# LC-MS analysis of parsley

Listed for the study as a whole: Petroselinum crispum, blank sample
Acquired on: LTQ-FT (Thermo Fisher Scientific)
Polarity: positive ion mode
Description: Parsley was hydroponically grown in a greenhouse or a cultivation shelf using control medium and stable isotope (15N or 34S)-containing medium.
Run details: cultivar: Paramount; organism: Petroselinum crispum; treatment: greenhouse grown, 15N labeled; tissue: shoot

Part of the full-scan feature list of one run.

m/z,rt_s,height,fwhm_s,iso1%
552.3329,6042,7.4e4,10,31
600.4190,6042,4.6e4,21,56
949.4837,6044,7.1e4,12,49
526.2135,6049,2.4e4,18,-
421.2015,6051,5.4e4,14,28
721.4539,6053,3.7e4,16,39
759.4100,6053,2.7e4,14,47
581.6122,6054,3.6e4,15,-
526.2214,6054,3.4e4,10,-
650.0325,6054,3.4e4,48,-
867.5008,6056,4.8e4,12,53
889.4830,6056,3.7e4,14,54
716.4388,6056,2.7e4,84,50
518.3487,6056,2.6e4,69,39
580.3283,6062,7.1e4,12,43
552.3332,6062,4.3e4,12,-
581.6044,6062,3.3e4,28,-
617.4217,6064,1.0e5,11,-
599.4113,6064,4.3e4,54,-
601.4272,6064,2.7e4,10,48
583.4161,6066,2.4e4,13,-
845.4575,6068,9.7e4,11,37
841.4374,6068,2.8e4,13,-
823.4754,6070,9.1e4,13,47
854.5174,6070,2.4e4,11,48
600.4197,6072,4.7e4,17,-
280.2638,6072,4.4e4,15,21
501.3013,6072,2.3e4,11,-
581.5891,6074,3.4e4,11,-
526.2021,6074,3.1e4,13,-
650.0080,6074,2.9e4,10,-
355.2273,6074,2.9e4,15,-
592.5501,6074,2.3e4,13,-
581.5985,6076,3.5e4,15,-
834.5426,6076,3.5e4,88,46
480.4547,6076,2.4e4,15,-
581.6187,6081,3.5e4,9,-
526.2230,6081,3.4e4,9,-
634.3935,6081,2.8e4,9,79
526.2372,6081,2.6e4,5,-
581.6300,6081,2.6e4,5,-
480.4661,6081,2.6e4,14,-
1095.8568,6081,2.5e4,24,-
810.4905,6083,6.9e4,14,50
689.3983,6083,6.4e4,11,36
866.5180,6083,4.3e4,11,53
880.5338,6083,3.5e4,11,51
824.5072,6083,3.5e4,13,31
863.5186,6083,2.8e4,11,46
617.3584,6083,2.6e4,9,-
375.2688,6085,6.7e4,11,25
205.1953,6085,6.1e4,13,20
634.3943,6086,2.6e4,5,86
601.4275,6088,3.6e4,14,41
617.4219,6090,4.7e4,21,-
405.2067,6092,4.7e4,14,27
583.4375,6093,4.8e4,12,42
581.6028,6093,4.2e4,18,-
745.4915,6095,1.0e5,12,38
752.3947,6095,9.3e4,12,53
752.4637,6095,7.5e4,9,-
819.4919,6095,4.2e4,12,36
526.2219,6095,4.1e4,10,-
794.4600,6095,3.2e4,12,36
573.3319,6095,2.8e4,12,-
1381.2675,6095,2.7e4,58,-
552.5274,6095,2.5e4,21,-
801.4580,6095,2.4e4,12,48
822.4920,6097,6.8e4,12,47
780.4813,6097,6.6e4,12,45
336.3266,6097,5.8e4,16,24
805.4758,6097,3.7e4,12,30
613.9198,6097,3.6e4,12,-
736.6997,6097,3.2e4,14,-
690.6591,6097,2.9e4,15,-
550.3179,6099,8.2e4,14,38
836.5073,6099,7.2e4,16,46
267.2111,6099,3.1e4,17,-
203.1795,6100,5.3e4,7,-
393.2795,6102,9.6e4,12,24
581.5977,6102,4.5e4,26,-
526.2089,6102,4.3e4,39,-
705.5664,6102,3.6e4,12,45
937.8676,6102,3.3e4,18,70
613.9087,6102,3.3e4,42,-
480.4532,6102,3.1e4,38,-
262.2169,6102,2.6e4,13,-
1286.1767,6104,4.0e4,15,92
702.2165,6105,1.1e5,20,37
653.5744,6105,3.8e4,17,-
711.4339,6107,9.0e4,13,16
581.5815,6107,4.8e4,11,-
736.6709,6107,3.7e4,18,-
480.4410,6107,3.4e4,8,-
141.6876,6107,2.9e4,8,-
650.0076,6108,5.3e4,17,-
613.8970,6108,4.6e4,19,-
552.5090,6108,3.5e4,19,-
1381.2180,6108,3.4e4,15,-
1104.9890,6108,2.6e4,15,-
708.3614,6108,2.4e4,10,37
778.4655,6110,1.2e5,11,35
750.4336,6110,6.9e4,8,-
581.5882,6110,5.8e4,19,-
526.1992,6110,5.7e4,19,-
775.4659,6110,5.5e4,10,47
761.4499,6110,5.3e4,10,39
690.6328,6110,4.4e4,11,-
480.4464,6110,4.2e4,15,-
529.3058,6110,4.1e4,10,26
141.6879,6110,3.5e4,8,-
749.4496,6110,2.9e4,7,-
850.0010,6110,2.5e4,15,-
442.0125,6110,2.4e4,20,-
619.3564,6110,2.4e4,10,-
405.2069,6112,4.5e4,11,-
708.4612,6112,4.0e4,11,38
913.6819,6112,3.5e4,11,58
736.6856,6112,3.0e4,39,-
271.0967,6112,2.8e4,8,-
580.3291,6114,6.4e4,11,41
650.0204,6114,4.2e4,42,-
796.5239,6117,3.3e4,10,51
526.2420,6117,2.6e4,19,-
1118.6811,6120,2.5e4,13,85
132.8822,6121,4.3e4,5,-
1381.2814,6121,3.7e4,16,-
685.3033,6123,1.1e5,13,23
717.4240,6123,7.5e4,10,31
706.4083,6123,5.6e4,12,26
581.6252,6123,5.1e4,12,-
526.2295,6123,5.0e4,13,-
685.2816,6123,4.9e4,13,29
650.0467,6123,4.6e4,16,-
613.9318,6123,4.1e4,12,-
736.7178,6123,3.8e4,16,-
480.4708,6123,3.5e4,21,-
664.4352,6123,3.2e4,13,45
664.4509,6123,2.5e4,13,38
731.4405,6125,7.0e4,10,29
485.2792,6125,5.7e4,12,-
581.6102,6125,5.5e4,32,-
668.3881,6125,3.9e4,10,34
690.6597,6125,3.6e4,50,-
575.3302,6125,3.4e4,13,-
736.7038,6125,3.2e4,33,-
705.4244,6125,3.2e4,10,-
552.5341,6125,2.9e4,15,-
1105.0415,6125,2.8e4,36,-
442.0266,6125,2.6e4,32,-
667.4067,6126,7.4e4,15,20
480.4774,6128,2.8e4,8,-
744.5082,6130,5.7e4,19,51
702.4821,6130,3.0e4,10,38
1074.6531,6131,4.5e4,9,55
780.5310,6131,3.3e4,11,54
581.5861,6134,6.2e4,6,-
650.0051,6134,5.4e4,7,-
761.4880,6134,5.1e4,11,51
783.4698,6134,2.8e4,9,68
690.6320,6136,3.7e4,5,-
581.5976,6137,7.1e4,9,-
526.2133,6137,6.7e4,14,-
641.2606,6137,6.6e4,15,19
650.0181,6137,6.1e4,11,-
124.0765,6137,5.3e4,6,-
613.9070,6137,5.1e4,11,-
624.3625,6137,4.8e4,13,23
690.6483,6137,4.7e4,16,-
641.3175,6137,3.9e4,13,-
552.5255,6137,3.6e4,13,-
1105.0168,6137,3.4e4,13,-
514.2891,6137,3.2e4,10,-
442.0185,6137,2.9e4,16,-
381.0538,6137,2.4e4,16,-
617.5276,6137,2.4e4,13,-
789.3109,6137,2.4e4,17,-
673.3976,6139,8.8e4,10,39
531.3036,6139,8.0e4,11,-
752.4507,6139,5.8e4,18,44
526.2192,6139,5.3e4,13,-
441.2528,6139,5.3e4,10,-
662.3816,6139,4.3e4,8,-
613.9210,6139,4.2e4,43,-
480.4630,6139,3.7e4,32,-
676.4340,6139,3.6e4,7,-
645.2931,6139,2.7e4,11,-
621.3970,6139,2.6e4,13,27
661.3972,6141,6.2e4,10,-
625.2881,6141,5.5e4,12,-
634.3663,6141,3.3e4,13,-
480.4711,6142,3.4e4,10,-
1030.6261,6146,5.1e4,10,59
850.0271,6146,2.4e4,13,-
866.5461,6147,6.4e4,7,48
581.5993,6150,5.2e4,12,-
480.4537,6150,4.0e4,24,-
470.2642,6150,3.8e4,6,-
115.2708,6150,3.7e4,4,-
613.9092,6150,3.7e4,6,-
